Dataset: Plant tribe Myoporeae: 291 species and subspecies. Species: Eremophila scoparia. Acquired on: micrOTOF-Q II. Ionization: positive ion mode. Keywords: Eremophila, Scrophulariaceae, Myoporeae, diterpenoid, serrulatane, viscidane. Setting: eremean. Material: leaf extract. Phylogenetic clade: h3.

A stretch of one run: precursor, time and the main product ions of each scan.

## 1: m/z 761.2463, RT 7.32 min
m/z	I(rel)
355.0765	13.2
379.0946	8.9
457.1091	100.0
458.1186	28.0
475.1280	15.2
605.1984	11.4
623.2126	18.1
629.2106	10.9
641.2270	23.8
642.2280	9.2
677.2054	12.1
707.2308	29.2
708.2575	13.6
725.2307	52.5
726.2532	17.9
743.2502	53.7
744.2650	30.8
761.2576	54.4

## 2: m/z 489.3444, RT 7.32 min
m/z	I(rel)
69.0723	4.1
93.0681	4.0
107.0869	4.2
111.0802	3.5
119.0850	12.2
121.0646	3.8
135.0804	4.3
135.1175	3.5
173.1298	4.6
175.1473	8.8
199.1502	9.3
201.1613	9.7
217.1593	75.8
218.1609	13.7
219.1718	9.7
235.1689	100.0
236.1699	17.2
253.1776	21.1

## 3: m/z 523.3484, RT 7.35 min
m/z	I(rel)
70.9791	5.8
95.0807	5.6
107.0775	5.3
133.0954	4.8
149.0970	13.5
163.0432	8.1
197.0798	5.2
207.1387	5.9
217.1574	75.9
218.1668	14.4
235.1670	100.0
236.1687	20.2
237.1719	7.7
253.1817	35.1
254.1852	10.8
311.1504	5.7

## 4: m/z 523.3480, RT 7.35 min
m/z	I(rel)
93.0700	3.7
109.0974	4.4
119.0826	6.6
121.1051	5.9
135.0815	5.9
147.1171	5.9
149.0921	5.1
149.1322	7.7
159.1169	5.4
189.1720	6.0
199.1454	8.0
217.1577	67.0
218.1625	14.5
219.1722	4.2
235.1700	100.0
236.1734	15.6
253.1809	31.6
254.1850	9.6

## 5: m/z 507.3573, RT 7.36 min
m/z	I(rel)
105.0655	10.3
119.0826	17.3
135.0759	14.3
145.1008	12.0
149.0945	14.1
159.1170	14.8
161.0902	9.4
167.1098	9.8
175.1484	15.0
201.1661	8.8
217.1572	71.7
218.1696	17.3
219.1714	8.1
235.1698	100.0
236.1735	38.9
253.1769	28.6
254.1803	10.4
331.0753	16.4

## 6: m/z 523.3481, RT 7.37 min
m/z	I(rel)
93.0697	4.9
119.0834	4.6
120.1088	4.8
133.0973	3.5
135.0817	5.9
135.1099	4.2
159.1209	4.2
175.1483	6.1
177.0535	4.0
189.1556	5.4
217.1574	57.6
218.1607	11.3
219.1662	8.4
235.1703	100.0
236.1747	9.5
237.1723	3.7
253.1774	34.3
254.1839	4.8

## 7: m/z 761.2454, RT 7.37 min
m/z	I(rel)
149.0937	11.3
355.0840	10.0
409.0986	8.1
439.1090	9.5
457.1159	100.0
458.1177	18.7
475.1202	17.9
605.2031	9.9
623.2036	16.5
641.2217	19.4
707.2320	16.5
708.2313	12.6
725.2403	33.6
725.3687	10.8
726.2437	18.7
743.2508	47.6
744.2509	22.5
744.3189	11.6

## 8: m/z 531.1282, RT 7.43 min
m/z	I(rel)
97.0643	2.1
117.0336	4.1
145.0299	9.7
149.0938	6.5
163.0393	46.3
164.0403	4.7
171.1035	4.0
177.0541	100.0
178.0597	12.4
223.1350	7.9
273.0978	2.6
319.1946	2.1
333.0947	3.9
513.1337	3.1

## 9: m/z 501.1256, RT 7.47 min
m/z	I(rel)
117.0307	3.9
119.0526	8.8
135.0745	3.3
147.0440	100.0
148.0462	14.4
149.0428	3.3
149.0961	3.8
163.0379	57.7
164.0414	5.7
177.0712	3.9
216.1370	3.6
303.1182	3.7
337.0870	4.3

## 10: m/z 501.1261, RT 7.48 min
m/z	I(rel)
91.0507	2.3
107.0450	2.4
119.0492	3.4
147.0435	100.0
148.0460	12.4
149.0485	2.4
149.0938	2.4
163.0380	41.0
164.0464	3.8
303.0971	4.3
483.1261	2.0

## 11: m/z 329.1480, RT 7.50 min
m/z	I(rel)
79.0523	8.5
81.0334	16.6
81.0724	20.2
85.0302	8.1
93.0353	13.2
93.0729	13.1
95.0840	10.8
97.0291	24.5
107.0835	7.5
109.0279	11.7
111.0418	8.1
121.0993	21.7
122.1054	7.9
125.0928	7.2
131.0857	9.3
149.0949	100.0
150.1032	16.7
167.1073	8.7

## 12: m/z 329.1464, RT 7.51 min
m/z	I(rel)
79.0536	9.7
81.0370	6.8
81.0683	22.9
85.0261	12.8
93.0681	33.9
95.0827	6.8
97.0266	9.3
109.0308	7.1
111.0432	9.5
121.1011	22.2
131.0841	13.9
139.1204	5.6
145.0478	11.1
149.0959	100.0
150.1059	12.5
167.1073	10.5
215.0979	5.8
293.1387	8.1

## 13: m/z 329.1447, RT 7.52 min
m/z	I(rel)
69.0324	7.4
71.0541	4.3
79.0534	7.1
81.0325	9.1
81.0709	8.6
85.0262	5.3
93.0335	4.9
93.0677	18.3
97.0261	8.1
107.0774	6.5
109.0296	7.5
111.0421	7.8
121.1006	29.3
125.0569	5.7
145.0484	5.3
149.0952	100.0
150.1015	13.3
167.1051	6.8

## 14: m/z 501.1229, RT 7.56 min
m/z	I(rel)
119.0503	3.2
145.0296	2.1
147.0442	100.0
148.0462	10.2
149.0940	2.4
163.0394	66.6
164.0415	7.3
319.0817	2.1

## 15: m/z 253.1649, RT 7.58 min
m/z	I(rel)
71.0465	12.9
93.0692	14.5
97.0634	12.9
105.0681	16.5
111.0794	22.7
113.0597	31.2
119.0852	18.7
133.1014	26.1
135.0813	14.4
147.1159	14.7
161.0940	15.0
163.1108	21.4
175.1140	25.4
177.0895	17.1
179.1064	25.1
192.1135	100.0
217.1560	18.3
235.1705	28.7

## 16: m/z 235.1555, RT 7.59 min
m/z	I(rel)
91.0507	14.7
93.0685	18.1
95.0861	16.1
97.0633	14.8
105.0689	21.5
111.0792	28.2
113.0618	23.9
119.0862	23.9
121.0998	17.2
133.1053	20.3
137.0943	15.9
145.0994	14.8
147.1183	16.7
177.0917	36.2
179.1048	17.9
192.1146	100.0
193.1198	29.4
217.1549	14.8

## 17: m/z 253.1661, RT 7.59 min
m/z	I(rel)
71.0478	13.9
93.0695	11.2
107.0850	10.0
111.0803	29.4
113.0595	39.8
119.0851	12.1
133.1015	10.9
135.0804	11.2
157.1008	13.1
161.0957	11.2
163.1107	24.3
175.1118	17.8
177.0916	13.8
179.1064	24.5
192.1148	100.0
193.1195	21.3
217.1586	17.0
235.1683	32.3

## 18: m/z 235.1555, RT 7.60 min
m/z	I(rel)
91.0525	16.9
93.0704	16.5
97.0637	21.3
105.0715	20.5
107.0867	18.8
111.0803	24.7
113.0609	27.0
119.0860	18.5
133.0996	21.9
135.0822	16.7
137.0948	20.1
145.1019	15.4
163.1133	18.8
175.1104	15.1
177.0917	35.2
179.1080	15.9
192.1147	100.0
193.1217	19.8

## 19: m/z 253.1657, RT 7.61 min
m/z	I(rel)
93.0695	11.2
97.0647	14.3
111.0796	23.6
113.0594	29.9
121.0656	9.8
133.1009	14.2
135.0802	10.8
147.1156	13.9
157.1042	11.3
161.0960	10.2
163.1113	20.9
175.1132	15.4
177.0924	17.4
179.1056	19.0
192.1140	100.0
193.1174	16.2
217.1587	17.0
235.1702	33.3

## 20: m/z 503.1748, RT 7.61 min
m/z	I(rel)
81.0715	2.6
89.0351	3.7
145.0358	3.9
147.0449	44.1
148.0488	7.7
149.0954	7.1
163.0392	100.0
164.0474	10.4
165.0509	2.5
217.1543	4.1
235.1685	92.0
236.1701	8.1
251.1586	5.6
251.1945	2.6
253.1801	45.0
254.1825	3.9
254.2230	2.5
305.1499	2.8

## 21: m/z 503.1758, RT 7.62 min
m/z	I(rel)
147.0434	23.7
148.0458	8.1
149.1037	3.5
163.0381	64.6
164.0461	11.0
165.0458	2.9
217.1619	3.3
235.1694	100.0
236.1676	6.1
251.1587	2.1
253.1799	53.0
254.1795	4.5
305.1375	2.8
319.0679	2.1

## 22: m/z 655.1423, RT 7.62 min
m/z	I(rel)
177.0537	18.2
178.0581	2.8
235.1665	2.5
236.1706	2.0
253.1793	4.6
302.0844	2.7
315.0474	2.6
317.0627	100.0
318.0674	15.1
318.1649	2.0
319.1044	2.2
339.1076	3.0

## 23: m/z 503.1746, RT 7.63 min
m/z	I(rel)
147.0439	17.0
148.0463	3.2
149.0948	4.4
163.0383	49.5
164.0444	7.8
235.1695	100.0
236.1712	10.5
253.1793	56.2
254.1892	5.7
305.1383	3.7
503.1760	2.1

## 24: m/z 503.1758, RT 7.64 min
m/z	I(rel)
147.0439	12.3
148.0591	2.4
149.0920	3.8
163.0382	42.7
164.0417	4.8
235.1690	100.0
236.1750	4.6
251.1636	2.6
253.1787	57.4
254.1806	6.0
305.1401	3.0

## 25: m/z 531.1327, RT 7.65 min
m/z	I(rel)
145.0286	7.5
149.0957	2.3
163.0388	10.9
164.0423	3.8
177.0548	100.0
178.0568	15.8
333.0974	2.3

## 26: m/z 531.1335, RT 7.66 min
m/z	I(rel)
145.0275	5.3
163.0393	10.6
177.0546	100.0
178.0567	10.7

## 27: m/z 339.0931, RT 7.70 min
m/z	I(rel)
69.0319	5.7
97.0285	7.2
145.0290	27.2
177.0542	100.0
178.0570	14.2
199.1091	5.9
217.1696	5.8
276.0678	5.5

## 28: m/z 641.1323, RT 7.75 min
m/z	I(rel)
89.0501	2.6
145.0249	4.9
177.0542	100.0
177.1289	2.5
178.0584	7.5
178.1092	2.4
179.0023	2.2
179.0599	3.5
195.1011	2.3
303.0528	12.2
321.0862	4.2
321.1301	2.2
322.0956	2.3
339.1074	11.9
340.1112	2.3
440.1547	2.6

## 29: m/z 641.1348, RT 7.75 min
m/z	I(rel)
60.9531	2.5
145.0273	4.6
149.1000	2.0
177.0554	100.0
178.0605	14.7
195.0607	5.6
303.0510	15.6
303.1291	2.3
321.0950	8.3
339.1013	13.0
340.0881	2.1

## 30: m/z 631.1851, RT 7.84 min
m/z	I(rel)
81.0689	43.1
121.1029	11.1
127.0376	4.3
139.1131	5.7
145.0504	6.1
149.0955	100.0
150.0971	6.1
167.1049	74.3
168.1013	5.9
293.1402	23.6
294.1330	4.9
303.0479	83.9
304.0647	7.4
311.1470	20.9
312.1600	5.2
329.1616	34.0
330.1666	7.7
330.2137	5.7

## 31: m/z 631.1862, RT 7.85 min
m/z	I(rel)
79.0516	4.3
81.0689	23.4
91.0677	5.1
93.0691	6.3
121.1025	13.3
139.1097	9.9
145.0492	4.3
149.0961	100.0
150.0983	9.0
167.1071	70.5
168.1105	15.7
293.1404	13.3
294.1401	5.1
303.0514	86.4
304.0571	13.7
311.1448	32.8
329.1613	37.7
330.1613	7.3

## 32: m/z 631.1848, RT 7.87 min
m/z	I(rel)
81.0694	36.7
93.0749	2.7
121.1014	9.7
127.0372	4.1
139.1086	5.0
149.0967	97.9
150.0984	11.0
167.1060	83.8
168.1115	6.9
237.0787	4.4
293.1392	21.9
294.1389	4.2
303.0499	100.0
304.0540	19.2
311.1482	26.4
312.1557	5.7
329.1595	33.9
330.1610	5.5

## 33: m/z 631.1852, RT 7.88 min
m/z	I(rel)
81.0700	30.5
97.0284	3.0
121.1016	12.4
139.1086	4.4
149.0957	100.0
150.0991	9.4
167.1062	67.2
168.1093	9.8
237.0791	2.8
293.1385	21.9
294.1416	3.1
303.0490	92.3
304.0517	19.7
305.0541	3.0
311.1493	27.9
312.1514	5.9
329.1591	27.8
330.1675	3.5

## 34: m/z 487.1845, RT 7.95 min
m/z	I(rel)
81.0683	3.3
105.0885	3.6
119.0490	5.0
147.0431	100.0
148.0455	20.3
149.0965	10.4
149.1289	4.2
149.1577	3.7
175.1604	3.5
305.1371	8.7
306.1424	4.3

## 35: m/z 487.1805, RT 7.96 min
m/z	I(rel)
119.0864	4.1
133.0634	4.1
147.0440	100.0
147.1078	4.0
148.0474	9.1
149.0627	4.2
149.0941	27.2
159.1138	3.6
163.0426	5.4
167.1030	5.8
252.1522	4.6
303.0862	5.9
305.1379	17.5
306.1428	4.8
452.1964	4.7

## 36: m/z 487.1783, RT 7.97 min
m/z	I(rel)
81.0720	7.4
108.1234	3.8
147.0428	100.0
148.0487	12.9
149.0978	25.6
150.0938	5.5
159.1039	5.0
167.0973	4.8
177.0529	4.6
215.1427	3.9
219.1676	5.1
303.0867	4.3
303.1294	4.7
305.1370	20.7
306.1411	9.5
369.0491	4.2
433.3433	3.7

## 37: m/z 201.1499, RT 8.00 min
m/z	I(rel)
67.0532	21.4
77.0369	17.8
79.0525	35.4
81.0692	21.1
91.0548	57.7
93.0690	33.6
95.0827	19.1
105.0696	100.0
107.0842	39.2
117.0700	41.7
119.0844	35.9
121.1015	15.4
130.0739	22.4
131.0854	68.1
133.1038	21.4
143.0837	13.0
145.1010	69.0
159.1156	39.5

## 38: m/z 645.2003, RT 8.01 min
m/z	I(rel)
149.1008	2.6
317.0635	100.0
318.0675	18.1
319.0719	3.4
329.1588	2.0
407.4774	2.3
627.2049	11.7
627.3445	2.3
628.2157	4.1

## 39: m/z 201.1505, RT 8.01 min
m/z	I(rel)
79.0534	34.0
81.0711	21.3
91.0536	68.4
93.0703	51.2
95.0831	20.5
105.0706	74.2
107.0862	43.3
117.0696	33.6
119.0856	36.6
121.1002	19.5
129.0691	16.6
130.0794	22.7
131.0854	64.1
143.0856	14.2
144.0940	14.7
145.1011	100.0
146.1042	14.0
159.1171	27.5

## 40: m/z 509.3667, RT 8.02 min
m/z	I(rel)
105.0688	5.5
107.0836	4.2
109.0995	3.7
119.0848	4.9
131.0884	3.7
145.1026	13.7
149.0960	3.2
159.1155	5.3
161.1355	3.4
175.1476	7.1
201.1628	100.0
202.1658	15.8
217.1588	6.0
219.1735	23.5
220.1726	4.0
235.1709	3.8
237.1843	97.0
238.1870	15.5

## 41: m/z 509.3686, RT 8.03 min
m/z	I(rel)
95.0840	3.4
105.0689	6.8
107.0826	3.3
109.0982	3.6
119.0841	5.2
131.0842	4.6
145.1009	14.9
146.1060	2.9
159.1176	8.7
163.1098	3.8
175.1461	4.5
201.1639	90.7
202.1666	13.4
217.1577	3.8
219.1745	22.3
220.1776	3.7
237.1851	100.0
238.1875	19.9

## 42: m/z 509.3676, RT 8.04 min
m/z	I(rel)
95.0849	3.7
105.0712	5.1
107.0876	2.4
119.0848	4.9
131.0850	4.7
145.1026	13.5
146.1051	2.6
147.1157	3.3
159.1184	5.1
163.1103	3.3
175.1477	4.1
201.1636	87.0
202.1687	16.6
219.1746	21.7
220.1831	2.8
237.1850	100.0
238.1878	17.2
255.1968	3.0

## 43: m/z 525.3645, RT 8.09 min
m/z	I(rel)
105.0688	9.8
119.0819	16.6
121.1022	11.1
123.1156	11.3
145.0981	27.0
159.1167	14.2
163.0727	11.3
163.1084	11.7
175.1474	15.0
177.0551	10.1
201.1634	100.0
202.1648	11.8
219.1753	36.4
233.1511	10.0
237.1824	67.0
238.1940	18.6
253.1836	64.1
254.2006	12.8

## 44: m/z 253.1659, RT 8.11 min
m/z	I(rel)
67.0561	15.5
79.0534	22.6
81.0706	30.3
91.0539	42.9
93.0689	53.1
95.0861	36.6
105.0709	35.8
107.0851	47.3
109.0632	12.1
109.0994	14.9
117.0670	16.6
119.0849	100.0
131.0852	22.4
133.1047	22.2
145.1024	44.4
147.1158	18.9
159.1173	19.7
175.1403	14.4

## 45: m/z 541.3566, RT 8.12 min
m/z	I(rel)
81.0747	6.9
107.0857	13.2
119.0845	13.6
123.1178	7.9
135.0837	4.4
135.1153	5.0
145.1012	9.0
147.1136	4.8
149.1289	4.8
161.1354	4.8
175.1489	9.7
177.0531	9.3
191.1786	6.6
201.1604	18.7
219.1743	32.6
220.1749	13.5
253.1806	100.0
254.1835	15.8

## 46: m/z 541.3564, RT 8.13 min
m/z	I(rel)
69.0720	5.3
83.0861	7.4
95.0855	6.2
105.0656	5.0
107.0853	10.4
119.0857	9.4
123.1163	6.1
145.1005	8.7
161.1286	7.4
175.1491	9.1
177.0569	8.1
201.1629	15.8
202.1607	7.8
219.1760	24.6
220.1791	9.4
253.1776	100.0
253.2580	6.0
254.1852	26.8

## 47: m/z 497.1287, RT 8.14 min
m/z	I(rel)
89.0362	5.5
109.1040	6.0
145.0275	7.8
147.0427	60.3
148.0419	9.1
149.0979	5.4
150.1109	9.1
177.0527	100.0
178.0573	14.5
253.1805	7.5
303.0885	10.6
333.0993	10.2

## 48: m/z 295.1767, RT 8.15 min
m/z	I(rel)
81.0667	11.6
83.0480	20.8
93.0711	18.9
107.0844	16.7
119.0853	56.9
121.0648	25.1
121.1000	12.7
123.0774	12.2
133.0999	36.3
135.0793	75.2
136.0840	15.2
147.0824	21.3
159.1145	16.6
161.0963	100.0
175.1120	27.2
175.1487	21.6
177.1279	36.2
217.1607	21.3

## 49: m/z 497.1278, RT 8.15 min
m/z	I(rel)
147.0437	80.0
159.1166	4.8
167.1103	5.5
177.0564	100.0
178.0572	16.1
303.0835	22.4
333.0945	12.8
334.0830	8.5

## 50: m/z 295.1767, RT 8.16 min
m/z	I(rel)
69.0324	10.9
83.0479	20.1
93.0702	10.0
95.0854	11.4
107.0854	18.3
119.0856	44.4
121.0652	20.9
133.1008	39.6
135.0804	73.6
147.0808	12.8
157.1006	11.4
159.1178	9.2
161.0955	100.0
162.0991	16.5
175.1118	16.6
175.1489	17.6
177.1274	41.4
217.1573	13.2

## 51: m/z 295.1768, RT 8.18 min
m/z	I(rel)
69.0331	8.3
83.0480	14.6
93.0700	12.4
95.0856	8.8
107.0853	15.7
109.0643	7.4
119.0860	35.5
121.0644	19.8
133.1003	36.9
135.0802	69.0
147.0789	14.6
159.1166	11.6
161.0960	100.0
162.1000	12.6
175.1119	18.7
175.1468	14.0
177.1266	37.8
217.1576	11.4

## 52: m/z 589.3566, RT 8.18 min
m/z	I(rel)
119.0846	3.8
133.1013	7.5
135.0808	19.2
161.0959	14.6
162.0995	2.2
177.1274	16.2
178.1320	2.1
199.1463	2.1
217.1583	100.0
218.1617	15.6
235.1690	15.0
236.1723	2.5
277.1799	37.0
278.1826	7.0
295.1905	58.3
296.1938	10.5

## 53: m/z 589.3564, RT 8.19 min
m/z	I(rel)
119.0852	3.0
133.1008	8.1
135.0802	16.9
161.0962	14.6
177.1278	17.1
178.1319	2.0
217.1582	100.0
218.1621	16.5
235.1691	14.2
236.1708	2.6
277.1797	36.5
278.1828	7.2
295.1901	54.6
296.1936	9.9

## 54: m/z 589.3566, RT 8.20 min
m/z	I(rel)
107.0856	2.0
119.0849	2.8
133.1013	7.8
135.0805	18.0
161.0955	16.7
177.1272	16.8
199.1476	2.0
217.1584	100.0
218.1616	15.9
235.1688	14.8
236.1727	2.6
277.1792	37.0
278.1822	6.5
295.1902	57.0
296.1939	10.2

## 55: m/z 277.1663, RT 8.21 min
m/z	I(rel)
91.0532	23.8
93.0663	23.3
95.0855	59.1
105.0705	39.7
107.0865	30.6
109.0639	40.6
109.1007	27.1
119.0866	63.8
121.0666	44.2
121.1007	27.8
133.0998	100.0
135.0790	43.8
143.0824	23.0
147.0829	35.4
147.1166	42.7
161.0971	79.2
162.0988	26.5
175.1485	37.7

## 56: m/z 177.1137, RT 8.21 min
m/z	I(rel)
67.0542	28.0
69.0344	36.1
77.0390	42.5
79.0549	24.6
81.0686	46.7
89.0381	35.5
91.0551	71.8
93.0703	100.0
105.0712	54.0
109.0658	19.5
117.0385	19.0
119.0857	31.6
121.0643	81.4
123.0774	28.4
131.0868	26.0
135.0793	37.5
144.0916	24.3
159.1168	20.0

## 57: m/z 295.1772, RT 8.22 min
m/z	I(rel)
69.0332	8.9
83.0488	16.5
93.0698	13.8
95.0855	7.9
105.0701	7.9
107.0850	16.7
119.0851	35.1
121.0646	20.2
133.1008	38.3
135.0806	72.1
147.0804	12.7
159.1165	9.4
161.0955	100.0
162.1012	10.1
175.1113	16.2
175.1460	14.0
177.1268	33.0
217.1586	12.4

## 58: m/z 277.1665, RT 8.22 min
m/z	I(rel)
69.0326	35.7
81.0679	37.5
91.0566	29.9
95.0840	54.8
105.0725	43.4
107.0855	51.0
109.0654	50.6
109.1008	39.2
119.0854	92.5
121.0645	41.6
121.0995	38.8
133.1010	81.0
135.0802	46.4
143.0840	25.6
147.0802	41.5
161.0939	100.0
175.1505	21.9
199.1508	32.1

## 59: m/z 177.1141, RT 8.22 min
m/z	I(rel)
69.0328	45.5
77.0393	36.7
79.0539	20.0
81.0711	34.4
91.0548	73.8
93.0707	100.0
105.0690	54.1
107.0843	17.0
109.0623	32.2
117.0708	29.5
119.0846	34.5
121.0652	72.1
123.0873	21.5
129.0679	19.8
131.0835	27.6
135.0808	38.5
144.0949	16.5
159.1187	26.1

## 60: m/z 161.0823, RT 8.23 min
m/z	I(rel)
77.0383	13.7
79.0540	10.7
91.0542	35.1
93.0700	14.3
103.0532	14.9
105.0697	100.0
107.0484	10.5
115.0524	16.0
117.0688	17.4
121.0651	85.8
128.0639	20.7
129.0672	15.9
131.0485	57.0
131.0818	12.9
132.0569	12.5
133.1005	23.8
145.0640	42.4
146.0726	86.5

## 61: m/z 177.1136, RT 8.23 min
m/z	I(rel)
69.0337	53.0
77.0382	33.8
79.0541	24.6
81.0693	50.6
83.0480	30.8
91.0539	84.4
93.0699	100.0
105.0692	58.8
107.0853	29.0
109.0650	38.0
117.0681	18.5
121.0649	73.0
123.0810	28.8
129.0678	17.6
131.0839	24.9
135.0787	38.1
144.0931	18.4
159.1217	27.9

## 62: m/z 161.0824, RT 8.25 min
m/z	I(rel)
77.0372	12.9
79.0539	14.6
91.0538	33.7
93.0700	12.0
103.0544	10.0
105.0692	100.0
107.0468	8.6
115.0522	11.2
117.0691	15.0
121.0645	70.6
128.0629	21.5
129.0678	10.2
131.0490	45.1
132.0535	8.3
133.1003	23.1
145.0653	39.6
146.0720	85.8
147.0754	10.9

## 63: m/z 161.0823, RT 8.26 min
m/z	I(rel)
77.0378	15.7
79.0545	8.8
91.0533	37.5
93.0703	14.0
103.0559	14.2
105.0703	100.0
115.0550	14.8
116.0655	7.1
117.0691	17.6
121.0646	76.7
128.0603	27.7
129.0669	11.4
131.0499	53.6
132.0562	14.3
133.1010	25.5
145.0638	30.9
146.0729	85.8
147.0748	10.8

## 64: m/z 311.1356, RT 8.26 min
m/z	I(rel)
67.0533	4.4
69.0350	8.7
79.0549	32.6
81.0332	6.5
85.0303	5.6
93.0311	6.6
93.0698	64.6
97.0284	10.2
99.0445	4.5
105.0678	4.8
111.0423	7.3
121.1021	34.6
122.1042	4.7
127.0393	8.8
131.0863	6.2
149.0956	100.0
150.1014	10.4
167.1015	10.4

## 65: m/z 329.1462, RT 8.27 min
m/z	I(rel)
69.0315	6.5
79.0529	9.0
81.0329	7.9
81.0708	16.7
85.0266	9.6
93.0338	12.5
93.0704	30.0
95.0828	4.6
97.0296	10.1
109.0288	8.1
111.0432	6.7
121.1007	28.2
127.0366	5.8
139.1100	6.2
145.0462	5.5
149.0955	100.0
150.0998	12.3
167.1097	8.8

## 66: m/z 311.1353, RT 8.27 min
m/z	I(rel)
69.0322	10.3
79.0538	26.6
81.0334	21.6
85.0267	19.7
91.0516	8.6
93.0706	79.2
94.0695	9.0
97.0283	12.0
99.0447	9.0
105.0675	8.6
111.0440	14.0
121.1010	60.3
125.0572	8.3
127.0386	8.6
131.0832	8.3
149.0963	100.0
150.0995	11.4
167.1045	12.1

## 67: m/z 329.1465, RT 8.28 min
m/z	I(rel)
69.0338	9.0
79.0523	11.6
81.0337	9.0
81.0694	17.1
85.0282	9.5
93.0329	11.6
93.0704	25.3
95.0834	3.9
97.0268	10.6
109.0332	6.5
111.0443	10.6
121.1006	24.2
122.1021	3.9
127.0417	5.3
139.1133	3.1
149.0962	100.0
150.1004	8.4
167.1051	10.4

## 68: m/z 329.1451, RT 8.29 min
m/z	I(rel)
69.0339	6.0
79.0525	11.4
81.0326	7.4
81.0704	20.2
85.0286	4.5
93.0336	6.1
93.0691	25.3
97.0272	14.8
109.0259	5.8
111.0461	5.5
121.1006	35.3
122.1042	3.1
127.0373	5.7
145.0505	3.5
149.0963	100.0
150.0997	15.8
167.1056	11.8
293.1389	2.9

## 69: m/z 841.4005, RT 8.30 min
m/z	I(rel)
149.0975	20.6
167.1056	21.2
275.1316	10.3
293.1374	13.5
311.1498	100.0
312.1530	18.9
329.1586	50.9
330.1548	12.9
331.1660	5.1
459.2413	11.0
477.2449	8.7
585.2714	8.7
603.2679	9.5
621.2860	32.8
622.2959	9.9
623.2863	5.4
639.2960	23.7
640.3010	9.2

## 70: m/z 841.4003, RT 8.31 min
m/z	I(rel)
149.0958	24.1
150.0998	6.2
167.1053	21.5
275.1260	16.8
293.1347	16.0
311.1485	100.0
312.1532	20.2
329.1585	37.5
347.1688	7.3
419.1625	5.6
459.2294	8.0
585.2646	9.3
603.2812	6.7
603.3302	8.3
621.2852	33.1
622.2914	13.3
639.3004	13.7
640.2844	8.6

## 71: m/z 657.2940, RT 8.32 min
m/z	I(rel)
81.0706	10.5
127.0413	5.3
149.0949	100.0
150.0998	10.2
167.1066	47.5
168.1129	6.3
175.0407	4.9
275.1245	13.3
293.1389	15.0
294.1264	5.6
311.1507	88.9
312.1582	14.8
329.1624	31.1
330.1627	4.7
459.2360	5.8
477.2385	4.1
622.3131	4.2
639.3034	4.5

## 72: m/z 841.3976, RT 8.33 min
m/z	I(rel)
149.0949	38.5
167.1067	20.8
275.1258	9.3
293.1346	14.1
311.1488	100.0
312.1570	19.9
329.1586	44.6
330.1687	6.8
347.1786	7.7
459.2303	7.2
477.2555	8.0
585.2698	11.1
603.2783	6.4
621.2900	38.2
622.2916	19.6
639.3108	13.2
640.2925	6.4
657.3222	5.6

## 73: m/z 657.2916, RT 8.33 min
m/z	I(rel)
81.0707	7.5
127.0382	10.5
149.0955	100.0
150.1003	12.9
167.1069	70.1
168.1089	10.1
275.1287	13.0
293.1368	18.4
294.1534	9.2
311.1487	97.4
312.1483	18.5
329.1568	41.6
330.1595	8.5
603.2451	6.1
603.3049	7.7
621.2616	6.8
621.3107	11.8
639.2935	6.5

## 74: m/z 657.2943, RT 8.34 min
m/z	I(rel)
121.1019	4.3
127.0356	4.6
145.0492	4.0
149.0953	100.0
150.1001	7.7
167.1084	37.1
168.1134	6.2
275.1319	7.9
293.1363	14.7
311.1493	66.9
312.1515	22.6
313.1388	7.7
329.1583	32.3
330.1612	9.8
459.2187	5.9
460.2255	4.6
621.2833	8.8
622.2652	5.5
